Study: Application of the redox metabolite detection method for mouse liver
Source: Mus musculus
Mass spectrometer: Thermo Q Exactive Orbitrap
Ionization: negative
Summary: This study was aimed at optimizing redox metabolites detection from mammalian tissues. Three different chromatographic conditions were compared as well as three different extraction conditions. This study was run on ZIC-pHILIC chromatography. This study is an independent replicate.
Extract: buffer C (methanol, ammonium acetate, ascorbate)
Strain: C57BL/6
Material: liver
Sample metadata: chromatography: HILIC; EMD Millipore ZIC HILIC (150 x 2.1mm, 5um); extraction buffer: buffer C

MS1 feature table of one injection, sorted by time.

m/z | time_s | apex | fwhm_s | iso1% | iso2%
125.006 | 534 | 8.4e4 | 6 | - | -
374.054 | 534 | 7.4e4 | 6 | - | -
502.220 | 534 | 7.2e4 | 4 | - | -
469.019 | 534 | 5.0e4 | 6 | - | -
87.045 | 535 | 1.8e5 | 114 | - | -
294.029 | 535 | 1.3e5 | 13 | - | -
102.020 | 535 | 1.3e5 | 15 | - | -
328.116 | 535 | 1.1e5 | 4 | - | -
278.002 | 535 | 9.3e4 | 4 | - | -
310.126 | 535 | 8.8e4 | 12 | - | -
469.212 | 535 | 7.4e4 | 13 | - | -
472.583 | 535 | 6.3e4 | 4 | - | -
266.151 | 535 | 6.2e4 | 4 | - | -
377.043 | 535 | 6.2e4 | 4 | - | -
390.049 | 535 | 5.8e4 | 7 | - | -
255.364 | 536 | 8.2e4 | 7 | - | -
418.001 | 536 | 2.8e4 | 7 | - | -
168.082 | 537 | 1.7e5 | 183 | - | -
110.025 | 537 | 1.4e5 | 18 | - | -
130.051 | 537 | 1.4e5 | 13 | - | -
234.696 | 537 | 1.3e5 | 4 | - | -
315.023 | 537 | 1.2e5 | 9 | 64 | -
242.080 | 537 | 1.1e5 | 9 | - | -
514.019 | 537 | 8.8e4 | 4 | - | -
494.056 | 537 | 7.0e4 | 4 | - | -
356.029 | 537 | 5.4e4 | 3 | - | -
125.024 | 538 | 1.9e5 | 31 | - | -
487.201 | 538 | 1.8e5 | 15 | 12 | -
197.022 | 538 | 1.8e5 | 10 | - | -
278.999 | 538 | 1.6e5 | 4 | - | -
264.160 | 538 | 1.4e5 | 6 | 3 | -
249.150 | 538 | 1.2e5 | 4 | - | -
357.027 | 538 | 1.1e5 | 6 | - | -
376.041 | 538 | 1.0e5 | 10 | - | -
535.075 | 538 | 1.0e5 | 4 | - | -
306.077 | 538 | 9.7e4 | 9 | - | -
389.014 | 538 | 9.7e4 | 4 | - | -
470.061 | 538 | 8.6e4 | 13 | - | -
319.099 | 538 | 8.5e4 | 4 | - | -
362.051 | 538 | 8.1e4 | 4 | - | -
365.081 | 538 | 7.0e4 | 4 | - | -
393.013 | 538 | 6.5e4 | 7 | - | -
321.014 | 540 | 1.1e5 | 4 | - | -
310.126 | 540 | 1.0e5 | 4 | - | -
286.978 | 540 | 9.1e4 | 4 | - | -
603.159 | 540 | 6.1e4 | 10 | - | -
359.020 | 541 | 3.4e4 | 9 | - | -
351.034 | 541 | 3.2e4 | 9 | - | -
201.021 | 541 | 1.9e5 | 13 | - | -
557.144 | 541 | 1.9e5 | 6 | 9 | -
228.081 | 541 | 1.4e5 | 7 | - | -
235.170 | 541 | 1.2e5 | 4 | - | -
223.029 | 541 | 1.1e5 | 4 | - | -
424.034 | 541 | 1.0e5 | 4 | - | -
404.113 | 541 | 9.8e4 | 4 | 6 | -
695.129 | 542 | 2.5e4 | 13 | - | -
544.070 | 543 | 1.9e5 | 16 | 9 | -
846.120 | 543 | 1.7e5 | 16 | - | -
304.071 | 543 | 1.6e5 | 13 | - | -
234.992 | 543 | 1.5e5 | 4 | - | -
437.021 | 543 | 1.3e5 | 4 | - | -
530.074 | 543 | 1.2e5 | 7 | - | -
346.084 | 543 | 1.0e5 | 4 | - | -
392.052 | 543 | 9.6e4 | 4 | - | -
526.119 | 543 | 7.8e4 | 9 | - | -
353.096 | 544 | 1.8e5 | 13 | - | -
473.066 | 544 | 1.4e5 | 13 | - | -
500.054 | 544 | 1.1e5 | 4 | - | -
625.072 | 544 | 1.0e5 | 4 | - | -
459.327 | 544 | 9.4e4 | 4 | - | -
470.061 | 544 | 9.1e4 | 4 | - | -
549.062 | 544 | 8.1e4 | 4 | - | -
521.080 | 545 | 3.7e4 | 15 | - | -
493.053 | 546 | 1.7e5 | 18 | - | -
433.131 | 546 | 1.1e5 | 4 | - | -
273.000 | 546 | 1.1e5 | 4 | - | -
316.034 | 546 | 9.9e4 | 4 | - | -
550.068 | 546 | 9.0e4 | 4 | - | -
368.038 | 546 | 8.8e4 | 9 | - | -
608.160 | 546 | 8.4e4 | 15 | - | -
253.057 | 547 | 1.5e5 | 6 | - | -
86.001 | 547 | 1.8e5 | 10 | - | -
346.078 | 547 | 1.8e5 | 15 | - | -
350.049 | 547 | 1.6e5 | 22 | - | -
241.217 | 547 | 1.6e5 | 79 | - | -
515.232 | 547 | 1.1e5 | 18 | - | -
525.096 | 547 | 9.0e4 | 4 | - | -
390.037 | 549 | 1.3e5 | 4 | - | -
72.993 | 549 | 1.2e5 | 9 | - | -
618.070 | 549 | 8.2e4 | 16 | - | -
516.234 | 549 | 7.3e4 | 4 | - | -
394.053 | 549 | 7.1e4 | 4 | - | -
521.034 | 550 | 1.5e5 | 15 | - | -
147.066 | 550 | 1.2e5 | 13 | - | -
391.033 | 550 | 1.1e5 | 12 | - | -
396.019 | 550 | 8.4e4 | 4 | - | -
442.184 | 550 | 7.4e4 | 4 | - | -
646.050 | 550 | 7.3e4 | 12 | - | -
299.032 | 550 | 6.7e4 | 6 | - | -
473.186 | 550 | 6.5e4 | 4 | - | -
235.170 | 551 | 1.2e5 | 4 | - | -
261.149 | 551 | 1.1e5 | 4 | - | -
286.978 | 551 | 6.8e4 | 4 | - | -
250.026 | 553 | 1.8e5 | 9 | - | -
501.047 | 553 | 1.7e5 | 8 | - | -
664.109 | 553 | 1.5e5 | 13 | - | -
375.003 | 553 | 1.2e5 | 3 | - | -
223.028 | 553 | 1.0e5 | 4 | - | -
354.065 | 553 | 8.7e4 | 4 | - | -
224.083 | 553 | 8.5e4 | 6 | - | -
381.074 | 553 | 7.7e4 | 3 | - | -
349.043 | 553 | 7.1e4 | 6 | - | -
325.126 | 553 | 4.6e4 | 7 | - | -
174.961 | 554 | 1.4e5 | 6 | - | -
193.035 | 554 | 1.0e5 | 10 | - | -
626.064 | 554 | 7.6e4 | 12 | - | -
333.060 | 554 | 6.0e4 | 4 | - | -
411.984 | 554 | 5.4e4 | 9 | - | -
365.136 | 554 | 5.2e4 | 4 | - | -
429.090 | 554 | 4.7e4 | 4 | - | -
396.006 | 554 | 4.5e4 | 4 | - | -
353.201 | 554 | 4.3e4 | 4 | - | -
390.050 | 554 | 3.8e4 | 4 | - | -
84.009 | 556 | 1.2e5 | 53 | - | -
114.020 | 556 | 7.1e4 | 9 | - | -
377.054 | 556 | 6.1e4 | 4 | - | -
523.029 | 556 | 4.8e4 | 4 | - | -
437.075 | 556 | 4.5e4 | 6 | - | -
665.071 | 556 | 4.4e4 | 7 | - | -
267.233 | 556 | 4.0e4 | 7 | - | -
498.041 | 556 | 3.6e4 | 6 | - | -
305.052 | 556 | 3.5e4 | 4 | - | -
522.036 | 556 | 3.4e4 | 7 | - | -
109.041 | 557 | 1.2e5 | 12 | - | -
146.059 | 557 | 1.1e5 | 10 | - | -
90.028 | 557 | 5.1e4 | 18 | - | -
463.001 | 557 | 4.6e4 | 4 | - | -
265.083 | 557 | 3.7e4 | 12 | - | -
268.076 | 557 | 2.8e4 | 3 | - | -
254.034 | 557 | 2.8e4 | 4 | - | -
543.015 | 559 | 5.1e4 | 9 | - | -
347.043 | 559 | 4.3e4 | 4 | - | -
130.087 | 559 | 1.5e5 | 76 | - | -
96.977 | 559 | 1.1e5 | 13 | - | -
125.024 | 559 | 1.1e5 | 12 | - | -
189.004 | 559 | 8.7e4 | 4 | - | -
912.135 | 559 | 8.3e4 | 4 | - | -
418.001 | 559 | 7.1e4 | 6 | - | -
166.054 | 559 | 7.0e4 | 6 | - | -
250.059 | 559 | 6.4e4 | 5 | - | -
343.077 | 559 | 6.1e4 | 11 | - | -
469.019 | 559 | 5.1e4 | 6 | - | -
122.033 | 559 | 4.7e4 | 13 | - | -
73.568 | 559 | 4.4e4 | 12 | - | -
221.182 | 559 | 4.2e4 | 5 | - | -
396.007 | 559 | 4.1e4 | 4 | - | -
341.073 | 559 | 3.7e4 | 4 | - | -
425.088 | 559 | 3.4e4 | 4 | - | -
374.070 | 559 | 3.3e4 | 9 | - | -
668.032 | 559 | 2.7e4 | 6 | - | -
245.086 | 559 | 2.6e4 | 4 | - | -
543.107 | 559 | 2.5e4 | 4 | - | -
260.077 | 559 | 2.2e4 | 3 | - | -
167.044 | 560 | 1.8e5 | 13 | - | -
267.072 | 560 | 1.6e5 | 13 | - | -
278.998 | 560 | 1.5e5 | 27 | - | -
164.000 | 560 | 1.1e5 | 12 | - | -
292.059 | 560 | 9.5e4 | 6 | - | -
161.009 | 560 | 7.4e4 | 52 | - | -
174.964 | 560 | 6.3e4 | 9 | - | -
123.902 | 560 | 6.2e4 | 80 | - | -
73.569 | 560 | 6.2e4 | 10 | - | -
395.064 | 560 | 5.2e4 | 14 | - | -
99.045 | 560 | 4.7e4 | 58 | - | -
228.205 | 560 | 4.5e4 | 6 | - | -
371.066 | 560 | 4.5e4 | 59 | - | -
399.096 | 560 | 4.0e4 | 10 | - | -
562.037 | 560 | 3.8e4 | 6 | - | -
320.066 | 560 | 3.4e4 | 3 | - | -
299.100 | 560 | 3.4e4 | 9 | - | -
789.123 | 560 | 3.2e4 | 6 | - | -
682.132 | 560 | 3.1e4 | 15 | - | -
373.088 | 560 | 2.9e4 | 5 | - | -
294.180 | 560 | 2.8e4 | 4 | - | -
484.055 | 560 | 2.5e4 | 3 | - | -
321.014 | 561 | 4.0e4 | 6 | - | -
144.067 | 562 | 1.6e5 | 13 | - | -
170.046 | 562 | 1.3e5 | 12 | - | -
200.056 | 562 | 1.1e5 | 12 | - | -
418.093 | 562 | 6.9e4 | 13 | - | -
163.062 | 562 | 6.1e4 | 232 | - | -
227.071 | 562 | 5.1e4 | 17 | - | -
278.002 | 562 | 5.0e4 | 19 | - | -
449.109 | 562 | 3.9e4 | 10 | - | -
152.036 | 562 | 3.8e4 | 10 | - | -
349.059 | 562 | 3.6e4 | 13 | - | -
251.052 | 562 | 3.5e4 | 13 | - | -
242.221 | 562 | 3.3e4 | 6 | - | -
394.068 | 562 | 2.8e4 | 3 | - | -
340.203 | 562 | 2.7e4 | 10 | - | -
288.109 | 562 | 2.1e4 | 4 | - | -
578.090 | 563 | 1.0e5 | 6 | - | -
113.036 | 563 | 9.5e4 | 12 | - | -
600.071 | 563 | 5.2e4 | 4 | - | -
137.036 | 563 | 5.1e4 | 7 | - | -
175.087 | 563 | 5.1e4 | 7 | - | -
100.040 | 563 | 4.6e4 | 16 | - | -
103.999 | 563 | 4.4e4 | 7 | - | -
141.092 | 563 | 4.2e4 | 123 | - | -
111.045 | 563 | 3.8e4 | 30 | - | -
111.020 | 563 | 3.7e4 | 27 | - | -
383.101 | 563 | 3.6e4 | 9 | - | -
93.001 | 563 | 3.4e4 | 16 | - | -
969.192 | 565 | 9.2e4 | 7 | - | -
475.056 | 565 | 7.3e4 | 6 | - | -
339.057 | 565 | 6.6e4 | 9 | - | -
325.078 | 565 | 5.2e4 | 3 | - | -
684.089 | 565 | 4.0e4 | 10 | - | -
116.080 | 565 | 3.7e4 | 7 | - | -
141.056 | 565 | 3.4e4 | 7 | - | -
173.082 | 565 | 3.2e4 | 7 | - | -
225.186 | 565 | 3.2e4 | 6 | - | -
149.010 | 565 | 3.0e4 | 12 | - | -
125.900 | 565 | 2.6e4 | 6 | - | -
126.056 | 565 | 2.6e4 | 7 | - | -
580.085 | 565 | 2.1e4 | 4 | - | -
520.055 | 565 | 2.1e4 | 4 | - | -
504.091 | 566 | 1.1e5 | 7 | 27 | -
121.041 | 566 | 1.4e5 | 98 | - | -
760.162 | 566 | 9.3e4 | 9 | - | -
239.060 | 566 | 8.9e4 | 114 | - | -
341.109 | 566 | 5.3e4 | 15 | - | -
200.174 | 566 | 4.7e4 | 311 | - | -
782.145 | 566 | 4.6e4 | 9 | - | -
194.082 | 566 | 4.2e4 | 40 | - | -
241.145 | 566 | 3.4e4 | 6 | - | -
298.047 | 566 | 3.4e4 | 4 | - | -
141.019 | 566 | 3.1e4 | 7 | - | -
526.072 | 566 | 3.0e4 | 5 | - | -
131.071 | 566 | 2.8e4 | 6 | - | -
108.046 | 566 | 2.5e4 | 6 | - | -
133.066 | 566 | 2.4e4 | 7 | - | -
482.108 | 568 | 9.2e4 | 13 | 26 | -
286.060 | 568 | 7.6e4 | 16 | - | -
141.067 | 568 | 6.9e4 | 9 | - | -
319.048 | 568 | 5.7e4 | 4 | - | -
213.186 | 568 | 5.6e4 | 48 | - | -
114.056 | 568 | 4.9e4 | 12 | - | -
392.065 | 568 | 4.3e4 | 7 | - | -
374.054 | 568 | 3.6e4 | 23 | - | -
234.158 | 568 | 3.6e4 | 9 | - | -
516.114 | 568 | 3.5e4 | 15 | - | -
239.140 | 568 | 3.4e4 | 11 | - | -
93.018 | 568 | 3.2e4 | 10 | - | -
261.073 | 568 | 3.1e4 | 7 | - | -
254.221 | 568 | 2.7e4 | 54 | - | -
166.051 | 568 | 2.7e4 | 9 | - | -
127.999 | 568 | 2.3e4 | 6 | - | -
653.141 | 569 | 1.2e5 | 15 | 29 | -
481.101 | 569 | 1.0e5 | 12 | - | -
160.007 | 569 | 1.0e5 | 15 | - | -
96.977 | 569 | 1.0e5 | 6 | - | -
171.078 | 569 | 8.2e4 | 21 | - | -
135.056 | 569 | 3.8e4 | 9 | - | -
304.061 | 569 | 3.7e4 | 14 | - | -
123.009 | 569 | 3.6e4 | 12 | - | -
356.060 | 569 | 3.6e4 | 10 | - | -
157.051 | 569 | 3.5e4 | 9 | - | -
113.061 | 569 | 3.4e4 | 287 | - | -
294.180 | 569 | 2.8e4 | 6 | - | -
638.145 | 569 | 2.7e4 | 13 | - | -
175.039 | 569 | 2.5e4 | 6 | - | -
306.111 | 570 | 7.2e4 | 9 | - | -
93.035 | 571 | 1.6e5 | 359 | - | -
197.057 | 571 | 1.4e5 | 13 | - | -
615.160 | 571 | 1.3e5 | 12 | - | -
328.047 | 571 | 5.6e4 | 13 | - | -
215.091 | 571 | 4.1e4 | 9 | - | -
203.050 | 571 | 4.0e4 | 6 | - | -
116.017 | 571 | 3.9e4 | 10 | - | -
631.180 | 571 | 3.8e4 | 12 | 19 | -
123.056 | 571 | 3.6e4 | 10 | - | -
159.066 | 571 | 3.6e4 | 21 | - | -
86.025 | 571 | 3.6e4 | 37 | - | -
163.113 | 571 | 3.1e4 | 7 | - | -
166.023 | 571 | 3.0e4 | 6 | - | -
143.046 | 572 | 2.0e5 | 15 | - | -
76.521 | 572 | 1.6e5 | 15 | - | -
177.034 | 572 | 1.4e5 | 13 | - | -
179.046 | 572 | 1.4e5 | 13 | - | -
344.024 | 572 | 1.3e5 | 15 | - | -
378.098 | 572 | 1.3e5 | 13 | - | -
637.143 | 572 | 1.2e5 | 13 | - | -
228.099 | 572 | 1.1e5 | 15 | - | -
210.088 | 572 | 7.5e4 | 12 | - | -
262.087 | 572 | 7.4e4 | 8 | - | -
490.094 | 572 | 6.8e4 | 11 | - | -
260.088 | 572 | 6.4e4 | 6 | - | -
330.055 | 572 | 6.1e4 | 18 | - | -
169.087 | 572 | 5.6e4 | 25 | - | -
321.130 | 572 | 4.8e4 | 12 | - | -
144.012 | 572 | 4.6e4 | 6 | - | -
183.103 | 572 | 4.3e4 | 21 | - | -
675.125 | 572 | 3.4e4 | 13 | - | -
70.573 | 572 | 2.9e4 | 9 | - | -
223.076 | 572 | 2.8e4 | 6 | - | -
262.153 | 572 | 2.2e4 | 4 | - | -
99.056 | 572 | 2.1e4 | 6 | - | -
153.067 | 574 | 1.6e5 | 15 | - | -
153.533 | 574 | 1.5e5 | 16 | - | -
185.057 | 574 | 1.4e5 | 15 | - | -
337.078 | 574 | 9.7e4 | 18 | - | -
382.101 | 574 | 7.3e4 | 12 | - | -
192.043 | 574 | 7.1e4 | 13 | - | -
473.114 | 574 | 5.2e4 | 8 | - | -
231.044 | 574 | 4.5e4 | 6 | - | -
169.123 | 574 | 3.9e4 | 7 | - | -
361.996 | 574 | 3.6e4 | 7 | - | -
70.574 | 574 | 3.1e4 | 13 | - | -
611.147 | 574 | 2.9e4 | 7 | - | -
616.163 | 574 | 2.8e4 | 10 | - | -
254.068 | 574 | 2.5e4 | 8 | - | -
515.232 | 574 | 2.1e4 | 9 | - | -
499.107 | 575 | 4.0e4 | 12 | - | -
657.128 | 575 | 1.8e5 | 15 | 29 | 9
166.029 | 575 | 1.3e5 | 19 | - | -
254.078 | 575 | 1.3e5 | 13 | 20 | -
651.113 | 575 | 9.3e4 | 14 | 36 | -
344.033 | 575 | 8.7e4 | 14 | - | -
964.213 | 575 | 7.8e4 | 13 | - | -
345.087 | 575 | 7.5e4 | 19 | - | -
306.037 | 575 | 6.3e4 | 4 | - | -
356.977 | 575 | 5.1e4 | 9 | - | -
305.935 | 575 | 4.9e4 | 11 | - | -
673.094 | 575 | 4.3e4 | 15 | - | -
211.134 | 575 | 3.5e4 | 7 | - | -
679.110 | 575 | 3.2e4 | 18 | - | -
274.104 | 575 | 3.0e4 | 7 | - | -
454.114 | 575 | 3.0e4 | 7 | - | -
632.270 | 575 | 2.8e4 | 13 | - | -
130.042 | 575 | 2.7e4 | 9 | - | -
303.012 | 575 | 2.6e4 | 9 | - | -
618.255 | 575 | 2.4e4 | 9 | - | -
572.233 | 575 | 2.3e4 | 6 | - | -
372.971 | 575 | 2.2e4 | 15 | - | -
646.286 | 575 | 2.2e4 | 6 | - | -
394.966 | 576 | 1.3e5 | 4 | - | -
410.051 | 577 | 4.2e4 | 13 | - | -
185.118 | 577 | 3.4e4 | 33 | - | -
544.136 | 577 | 3.3e4 | 7 | - | -
179.989 | 577 | 3.1e4 | 15 | - | -
107.050 | 577 | 2.9e4 | 16 | - | -
136.033 | 577 | 2.7e4 | 6 | - | -
418.070 | 578 | 1.5e5 | 10 | 14 | -
350.040 | 578 | 1.0e5 | 17 | - | -
285.002 | 578 | 9.2e4 | 9 | - | -
364.995 | 578 | 6.4e4 | 9 | - | -
460.026 | 578 | 6.0e4 | 10 | - | -
142.999 | 578 | 4.5e4 | 15 | - | -
264.109 | 578 | 4.2e4 | 9 | - | -
130.051 | 578 | 4.1e4 | 16 | - | -
96.009 | 578 | 3.8e4 | 27 | - | -
305.931 | 578 | 3.4e4 | 3 | - | -
328.973 | 578 | 3.2e4 | 9 | - | -
309.174 | 578 | 3.2e4 | 8 | - | -
310.963 | 578 | 2.8e4 | 9 | - | -
125.036 | 578 | 2.7e4 | 9 | - | -
117.056 | 578 | 2.5e4 | 76 | - | -
344.969 | 578 | 2.2e4 | 7 | - | -
262.153 | 578 | 2.2e4 | 12 | - | -
475.112 | 579 | 3.4e4 | 6 | - | -
313.004 | 579 | 2.6e4 | 22 | - | -
440.052 | 580 | 1.9e5 | 8 | 17 | -
188.963 | 580 | 1.3e5 | 13 | - | -
166.054 | 580 | 7.4e4 | 30 | - | -
146.040 | 580 | 6.2e4 | 7 | - | -
147.043 | 580 | 4.3e4 | 10 | - | -
491.077 | 580 | 3.1e4 | 9 | - | -
480.093 | 580 | 3.1e4 | 5 | - | -
116.960 | 580 | 2.9e4 | 21 | - | -
520.085 | 580 | 2.9e4 | 4 | - | -
244.960 | 580 | 2.5e4 | 6 | - | -
276.109 | 580 | 2.5e4 | 11 | - | -
159.030 | 580 | 2.3e4 | 6 | - | -
557.082 | 581 | 7.3e4 | 18 | - | -
462.034 | 581 | 6.8e4 | 6 | - | -
497.094 | 581 | 6.4e4 | 9 | - | -
543.114 | 581 | 4.2e4 | 7 | - | -
80.965 | 581 | 1.4e5 | 210 | - | -
280.021 | 581 | 1.3e5 | 6 | - | -
131.035 | 581 | 1.2e5 | 33 | - | -
521.133 | 581 | 1.2e5 | 9 | 17 | -
220.065 | 581 | 8.5e4 | 9 | - | -
266.940 | 581 | 7.5e4 | 9 | - | -
133.087 | 581 | 7.4e4 | 462 | - | -
202.004 | 581 | 6.8e4 | 10 | - | -
335.076 | 581 | 6.6e4 | 10 | - | -
220.147 | 581 | 4.5e4 | 6 | - | -
413.081 | 581 | 4.0e4 | 13 | - | -
114.056 | 581 | 3.6e4 | 52 | - | -
